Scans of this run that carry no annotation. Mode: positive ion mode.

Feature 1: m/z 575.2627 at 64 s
144.100;3,
198.111;10,
214.107;7,
215.109;4,
216.123;100,
217.127;5,
232.118;18,
234.134;63,
235.134;8,
290.127;2,
324.129;3,
342.128;3,
366.200;2,
378.174;15,
379.183;5,
396.185;18,
397.183;3,
413.210;3,
437.214;5,
503.232;3,
521.242;2,
537.226;4,
539.243;10,
540.244;3,
557.259;18,
558.258;5,
572.026;4,
575.265;30

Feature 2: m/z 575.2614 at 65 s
198.110;6,
214.105;6,
216.123;100,
217.126;13,
218.130;2,
232.117;17,
234.132;65,
235.138;10,
258.134;3,
378.177;13,
379.178;3,
396.187;17,
397.183;6,
437.204;3,
485.222;3,
503.226;3,
504.229;2,
521.232;3,
522.240;2,
539.240;10,
540.246;3,
557.256;14,
558.248;4,
575.268;39

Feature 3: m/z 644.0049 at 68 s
122.923;24,
124.925;8,
158.965;6,
164.919;6,
174.935;13,
190.912;10,
196.866;4,
206.891;4,
226.951;18,
232.909;5,
242.924;24,
258.900;27,
264.850;5,
274.870;8,
300.901;15,
304.890;5,
316.868;4,
332.852;9,
340.087;5,
343.038;6,
362.928;4,
394.875;7,
430.919;4,
452.846;4,
511.211;5,
521.239;7,
641.278;8,
644.014;100

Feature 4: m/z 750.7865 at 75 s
106.950;3,
122.923;42,
124.921;6,
174.935;12,
190.910;35,
192.907;4,
206.884;8,
208.882;3,
226.951;8,
242.924;65,
244.917;4,
258.898;100,
259.904;5,
260.896;16,
274.871;41,
276.869;8,
310.913;5,
326.886;8,
342.856;6,
378.899;9,
394.873;20,
396.875;3,
410.849;7,
446.886;7,
462.861;9,
478.831;5,
494.800;3,
530.855;3

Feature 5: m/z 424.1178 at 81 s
96.087;19,
97.056;15,
122.926;100,
143.029;16,
148.032;18,
179.118;18,
182.019;17,
191.077;42,
212.843;20,
219.077;21,
225.120;22,
244.123;19,
248.149;32,
255.133;24,
260.061;19,
262.067;33,
262.122;40,
273.143;34,
292.079;18,
292.138;16,
304.071;44,
304.133;28,
306.086;22,
307.149;17,
334.083;15,
340.166;34,
388.172;21,
392.242;16

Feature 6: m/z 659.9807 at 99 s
128.068;7,
189.087;100,
190.089;6,
200.101;8,
212.127;9,
228.120;6,
230.138;10,
256.120;6,
274.132;8,
300.128;9,
317.140;13,
318.139;8,
461.190;6,
479.035;8,
479.207;9,
543.236;9,
563.248;5,
587.221;13,
604.246;9,
605.237;36,
606.239;12,
622.259;10,
623.243;36,
624.256;12,
625.251;8,
640.261;10,
641.259;50,
642.267;14

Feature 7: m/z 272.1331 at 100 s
98.061;5,
110.068;6,
112.090;4,
118.085;2,
125.071;23,
149.073;2,
150.052;3,
152.079;5,
153.066;100,
154.067;9,
158.089;2,
167.084;3,
171.074;2,
171.112;2,
175.118;6,
177.066;3,
185.094;2,
195.075;88,
196.078;10,
197.088;2,
198.109;2,
212.100;2,
213.086;56,
214.089;7,
215.139;2,
255.112;5,
272.133;22

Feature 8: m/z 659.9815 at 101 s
189.087;100,
194.112;10,
200.097;16,
212.132;11,
230.138;15,
272.125;12,
302.148;11,
319.157;12,
426.193;10,
443.183;11,
461.200;11,
479.042;15,
521.225;10,
525.215;12,
542.232;11,
546.239;11,
561.249;15,
587.226;18,
603.291;14,
604.290;13,
605.239;38,
606.236;15,
622.249;14,
623.252;45,
624.245;28,
640.267;15,
641.262;51,
642.272;14

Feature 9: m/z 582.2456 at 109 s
128.073;8,
164.106;11,
211.104;12,
239.102;17,
241.119;22,
270.147;16,
336.152;38,
337.161;10,
348.160;11,
366.166;21,
368.214;11,
404.182;14,
426.181;10,
444.186;15,
468.199;22,
510.218;11,
511.217;14,
528.222;54,
530.240;11,
546.227;100,
547.227;33,
548.218;9,
548.277;16,
564.244;41,
565.242;20,
566.241;11,
566.271;13,
582.245;20

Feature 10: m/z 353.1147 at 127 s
96.043;11,
108.043;9,
126.056;12,
127.085;14,
130.046;20,
134.060;9,
138.057;15,
143.053;13,
145.060;29,
150.055;56,
152.073;10,
154.050;22,
156.062;14,
162.056;18,
166.051;17,
178.052;10,
191.069;20,
194.043;59,
223.072;30,
225.086;14,
237.089;19,
253.079;17,
255.101;37,
269.075;100,
270.078;15,
299.087;20,
317.098;35,
318.102;9

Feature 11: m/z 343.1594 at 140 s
98.064;9,
110.068;13,
117.013;9,
127.040;12,
127.087;100,
134.131;9,
140.074;10,
155.084;12,
156.066;12,
162.017;13,
164.110;8,
166.059;16,
171.078;11,
180.114;11,
181.098;19,
189.085;38,
196.063;8,
199.082;8,
209.093;12,
210.093;12,
226.121;10,
231.104;9,
235.108;10,
240.146;12,
245.139;10,
246.120;11,
251.106;9,
286.144;11

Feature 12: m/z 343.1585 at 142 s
98.059;9,
100.022;14,
110.071;22,
115.094;9,
125.031;9,
127.086;100,
130.052;13,
135.090;9,
137.033;9,
140.081;12,
152.058;12,
155.080;19,
157.059;10,
166.096;10,
174.078;10,
175.116;9,
179.047;15,
180.116;9,
181.094;16,
189.086;48,
209.092;19,
215.118;10,
223.109;10,
251.106;14,
255.135;12,
280.125;10,
286.149;20,
321.134;11

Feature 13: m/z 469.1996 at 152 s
126.091;10,
152.091;11,
164.106;21,
176.107;22,
192.102;11,
198.113;22,
211.075;11,
211.147;10,
212.129;11,
214.107;13,
216.122;45,
223.143;10,
225.126;16,
243.133;34,
253.153;10,
307.169;14,
311.147;11,
313.176;12,
323.160;24,
326.179;11,
335.157;17,
353.171;33,
367.155;13,
385.160;100,
386.159;29,
397.157;16,
415.174;26,
433.220;33

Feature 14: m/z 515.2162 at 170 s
129.099;35,
148.063;60,
155.045;71,
170.040;28,
171.074;35,
172.067;28,
197.109;38,
205.080;96,
269.076;42,
269.124;49,
283.145;27,
294.120;82,
308.145;34,
311.144;78,
312.150;62,
315.153;28,
326.146;39,
344.157;47,
349.185;28,
351.154;37,
353.086;31,
386.182;100,
403.711;29,
456.170;34,
457.194;29,
477.192;28,
478.228;30,
494.237;36

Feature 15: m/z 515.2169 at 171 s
112.090;8,
140.078;15,
150.072;8,
155.044;30,
180.069;11,
197.100;13,
205.079;14,
215.112;7,
223.073;9,
227.066;9,
262.117;11,
270.163;8,
271.117;9,
282.125;7,
294.108;9,
311.142;28,
312.163;12,
318.176;8,
327.126;8,
333.127;8,
334.169;8,
344.158;9,
351.151;10,
386.178;40,
408.706;8,
480.162;8,
499.240;8,
515.223;100

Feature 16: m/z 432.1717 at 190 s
95.048;5,
110.065;5,
111.058;5,
116.068;5,
127.086;4,
141.100;9,
145.060;9,
173.054;16,
174.058;6,
180.980;5,
189.085;100,
190.089;19,
199.115;6,
202.107;5,
222.090;6,
231.140;6,
254.111;5,
258.158;5,
286.150;5,
290.174;5,
299.149;6,
300.111;5,
304.049;5,
319.120;5,
338.697;4,
355.183;5,
376.170;5,
387.198;7

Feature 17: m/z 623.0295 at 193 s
245.936;4,
269.936;4,
287.946;4,
289.941;7,
290.925;4,
291.936;5,
331.953;13,
333.948;4,
351.958;8,
353.953;5,
373.962;5,
393.969;22,
395.963;4,
413.974;14,
415.972;13,
455.986;18,
457.981;6,
475.992;19,
477.987;37,
478.989;4,
540.004;92,
541.008;12,
558.016;30,
559.018;5,
623.031;100

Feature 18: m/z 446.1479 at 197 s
97.025;5,
112.042;7,
115.039;4,
152.056;100,
153.051;10,
153.114;5,
164.053;14,
165.106;7,
174.003;5,
176.054;13,
177.089;8,
185.092;6,
187.071;8,
190.072;6,
194.066;23,
218.062;5,
226.077;6,
230.067;6,
242.070;9,
246.104;5,
248.054;5,
270.102;5,
278.088;19,
296.097;16,
314.107;41,
346.047;10,
407.683;5,
444.212;10

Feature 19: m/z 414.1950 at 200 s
109.029;8,
111.092;13,
126.064;9,
127.088;10,
130.091;12,
139.123;9,
143.082;28,
147.078;16,
155.082;52,
158.026;8,
171.078;31,
173.957;8,
183.077;21,
189.086;46,
200.104;8,
206.134;8,
211.100;13,
223.959;8,
226.148;8,
244.128;100,
245.145;10,
259.786;8,
268.135;10,
269.124;11,
301.145;17,
333.659;8,
384.205;8,
387.707;14

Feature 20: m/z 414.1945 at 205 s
116.070;11,
127.087;16,
141.067;11,
141.105;15,
142.083;11,
143.084;20,
144.106;9,
147.076;15,
156.078;10,
158.089;10,
169.095;15,
170.087;10,
171.074;21,
175.117;9,
188.088;12,
189.090;36,
198.081;9,
198.130;9,
204.095;9,
211.110;18,
225.119;9,
227.115;12,
244.128;100,
245.129;17,
255.150;9,
286.131;20,
301.156;46,
396.193;11

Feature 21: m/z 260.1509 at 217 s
100.109;10,
120.077;10,
125.061;10,
128.065;16,
130.048;10,
142.085;14,
142.941;8,
149.071;18,
150.072;9,
152.086;14,
159.107;10,
160.110;12,
167.082;60,
183.140;9,
184.975;9,
195.074;100,
197.098;11,
213.087;77,
214.084;10,
214.125;10,
215.093;11,
225.128;29,
238.090;10,
241.083;67,
244.080;9,
244.142;14,
255.137;13,
256.144;9

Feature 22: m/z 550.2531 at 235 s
108.041;11,
177.088;10,
179.119;31,
189.093;10,
195.146;20,
207.113;32,
209.128;46,
304.168;69,
316.106;13,
334.182;23,
352.182;14,
354.225;12,
394.189;11,
412.205;16,
418.184;12,
436.171;16,
436.218;35,
437.210;15,
450.264;16,
454.222;13,
467.249;13,
478.233;14,
496.228;44,
497.219;11,
514.239;100,
515.248;18,
532.249;29,
533.264;18

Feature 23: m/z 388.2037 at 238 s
110.064;3,
125.072;18,
148.077;3,
154.070;3,
155.077;4,
175.118;3,
179.117;92,
180.121;19,
181.131;6,
191.111;4,
205.097;4,
207.113;47,
208.115;4,
209.128;55,
210.130;7,
222.126;4,
226.156;14,
227.159;2,
238.154;3,
304.165;100,
305.170;23,
306.165;3,
306.190;3,
316.166;17,
317.172;3,
334.175;15,
352.185;9,
370.186;5

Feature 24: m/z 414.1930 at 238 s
98.078;8,
102.094;10,
105.032;8,
110.069;8,
126.053;8,
126.094;9,
127.043;9,
127.087;23,
143.082;10,
155.077;11,
160.048;10,
164.082;10,
173.964;8,
189.086;100,
199.102;8,
201.099;10,
209.124;8,
211.118;16,
217.117;10,
227.093;8,
244.127;12,
246.088;12,
268.140;10,
286.143;68,
287.140;36,
343.157;10,
345.190;8,
397.162;10

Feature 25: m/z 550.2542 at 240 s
192.101;10,
203.059;12,
207.112;35,
209.130;44,
210.129;11,
238.159;10,
304.166;48,
330.192;8,
334.178;17,
335.179;10,
352.187;10,
353.190;9,
354.191;8,
384.170;11,
394.193;16,
401.243;8,
412.200;10,
418.187;10,
436.206;36,
467.249;23,
478.218;10,
496.230;43,
497.242;19,
514.241;100,
515.239;17,
532.254;14,
533.251;7,
550.258;24

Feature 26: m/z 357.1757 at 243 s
116.072;4,
127.085;8,
128.069;5,
143.080;21,
154.121;4,
155.034;5,
155.081;24,
156.081;11,
164.103;5,
166.099;4,
171.077;21,
173.088;5,
187.108;100,
188.111;7,
196.132;5,
197.169;5,
211.105;4,
226.120;8,
227.106;5,
230.144;6,
237.152;5,
244.130;25,
245.122;6,
264.139;4,
272.147;4,
286.156;7,
354.174;9,
357.176;29

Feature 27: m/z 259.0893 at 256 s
98.983;24,
100.075;19,
105.037;9,
108.045;8,
121.075;25,
128.068;32,
129.068;11,
144.026;7,
144.091;6,
149.073;25,
150.069;21,
154.028;6,
167.079;45,
168.053;8,
168.072;6,
168.087;7,
176.961;21,
178.957;6,
182.076;7,
195.076;100,
196.073;8,
202.905;6,
213.084;33,
222.910;6,
238.170;6,
241.085;11,
256.937;13,
259.088;44

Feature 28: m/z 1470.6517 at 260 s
98.984;13,
196.961;94,
213.990;6,
294.939;96,
343.052;5,
388.205;4,
392.916;100,
392.977;4,
441.033;10,
490.829;5,
490.892;84,
491.838;5,
491.892;4,
492.911;6,
539.003;4,
588.807;9,
588.875;52,
590.859;5,
686.784;7,
686.848;41,
784.829;30,
882.808;13,
980.794;6,
982.787;4,
1078.727;5,
1078.801;5,
1176.749;5,
1274.717;5

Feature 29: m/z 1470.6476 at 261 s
98.983;14,
196.908;2,
196.961;96,
214.912;2,
294.937;99,
296.943;3,
392.914;100,
394.899;3,
477.214;2,
490.893;76,
492.895;3,
588.319;2,
588.777;3,
588.872;49,
590.876;3,
626.813;3,
634.104;3,
642.609;2,
669.593;2,
686.552;3,
686.852;23,
784.827;17,
784.968;3,
882.814;11,
980.793;8,
1078.750;6,
1176.785;2,
1322.028;2

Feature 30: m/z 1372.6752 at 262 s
98.983;8,
196.767;2,
196.959;50,
198.970;4,
245.081;2,
269.077;2,
294.937;56,
296.942;3,
388.208;3,
392.917;100,
394.934;2,
445.658;3,
453.151;2,
490.895;79,
492.906;9,
588.865;48,
592.886;2,
686.846;22,
690.062;2,
708.836;3,
784.828;10,
789.018;2,
882.765;3,
882.818;4,
980.783;5,
1078.742;4,
1078.809;2,
1176.714;2

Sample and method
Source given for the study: Colostethus panamansis
MS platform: maXis
This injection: medium: R2A broth; extract: ethyl acetate; setting: ventral skin
Study: 3D molecular cartography of the Panamanian rocket frog Colostethus panamansis (Dendrobatidae)
Accession: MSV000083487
